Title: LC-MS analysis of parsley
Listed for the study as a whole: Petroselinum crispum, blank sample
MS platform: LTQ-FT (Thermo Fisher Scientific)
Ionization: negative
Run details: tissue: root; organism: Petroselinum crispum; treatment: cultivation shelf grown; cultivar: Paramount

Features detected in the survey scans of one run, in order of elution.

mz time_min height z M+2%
371.135 42.99 5.1e4 1 -
514.187 42.99 2.6e4 1 48
1135.376 42.99 2.2e4 1 -
565.168 42.99 2.1e4 - -
682.184 42.99 1.5e4 - -
622.207 43.02 2.0e4 - -
753.211 43.02 1.6e4 - -
751.268 43.02 1.3e4 - -
511.240 43.10 6.8e4 1 -
357.119 43.10 3.1e4 1 -
585.183 43.10 2.0e4 - -
643.225 43.10 1.7e4 - -
181.071 43.10 1.4e4 - -
1085.430 43.10 1.3e4 - -
421.081 43.13 7.3e4 1 5
595.225 43.13 3.0e4 - -
549.183 43.13 1.4e4 - -
732.215 43.17 3.0e4 1 -
599.162 43.17 1.7e4 1 -
593.151 43.21 3.1e4 1 -
618.278 43.21 2.7e4 - -
609.146 43.21 2.6e4 1 -
583.224 43.21 1.7e4 1 -
741.224 43.25 3.7e4 1 16
509.224 43.29 4.9e4 1 -
775.245 43.29 3.7e4 1 10
593.209 43.29 3.0e4 1 51
695.219 43.29 2.4e4 1 -
565.157 43.29 1.7e4 1 -
645.168 43.29 1.2e4 1 -
533.134 43.33 3.2e4 1 -
547.131 43.33 1.3e4 - -
495.208 43.37 3.3e4 1 -
519.172 43.41 6.9e4 1 -
473.167 43.41 4.5e4 1 -
533.188 43.41 3.2e4 1 -
589.214 43.41 2.6e4 1 -
849.247 43.41 2.4e4 1 -
819.272 43.41 2.2e4 1 -
571.219 43.41 2.1e4 1 -
417.177 43.41 1.7e4 1 -
824.225 43.41 1.5e4 1 -
1093.364 43.45 2.8e4 1 20
443.029 43.45 2.2e4 - -
1061.303 43.45 1.9e4 1 -
683.183 43.45 1.7e4 1 -
647.219 43.45 1.5e4 1 -
573.183 43.49 6.4e4 1 -
533.167 43.49 4.2e4 - -
275.067 43.49 3.5e4 - -
1315.382 43.49 2.5e4 1 -
1153.364 43.49 2.1e4 1 -
637.177 43.49 2.0e4 1 -
682.184 43.49 2.0e4 - -
579.209 43.49 1.9e4 1 -
619.172 43.49 1.9e4 1 -
1035.358 43.49 1.6e4 1 -
371.135 43.52 6.7e4 1 -
975.301 43.52 3.6e4 1 -
753.210 43.52 2.4e4 1 -
1193.381 43.52 1.4e4 1 -
1307.429 43.52 1.4e4 1 57
607.167 43.52 1.3e4 - -
596.228 43.52 1.3e4 - -
971.259 43.56 2.9e4 1 -
203.082 43.56 2.3e4 - -
849.259 43.56 2.0e4 - -
547.167 43.56 1.4e4 - -
1155.381 43.60 1.8e4 1 -
653.172 43.60 1.5e4 - -
631.178 43.64 5.2e4 1 -
963.305 43.64 4.3e4 1 -
711.251 43.64 3.9e4 1 9
987.327 43.64 2.5e4 - -
669.219 43.64 1.8e4 1 -
691.236 43.64 1.7e4 1 -
1027.331 43.64 1.6e4 - -
633.219 43.64 1.4e4 - -
595.298 43.64 1.2e4 - -
623.191 43.68 4.3e4 1 -
347.117 43.68 3.7e4 1 -
883.241 43.68 1.7e4 1 -
1083.416 43.68 1.6e4 1 -
497.167 43.68 1.3e4 - -
747.227 43.68 1.3e4 - -
453.140 43.71 5.4e4 1 -
1085.390 43.71 2.1e4 1 29
641.172 43.71 1.6e4 - -
463.219 43.75 2.7e4 1 -
805.257 43.75 1.9e4 1 -
641.245 43.75 1.8e4 - -
549.219 43.75 1.3e4 - -
859.242 43.75 1.2e4 - -
779.288 43.75 1.2e4 1 -
917.320 43.78 4.1e4 1 13
687.251 43.78 2.0e4 1 -
709.190 43.78 1.5e4 - -
614.167 43.78 1.5e4 - -
457.146 43.78 1.4e4 - -
181.072 43.82 1.3e4 - -
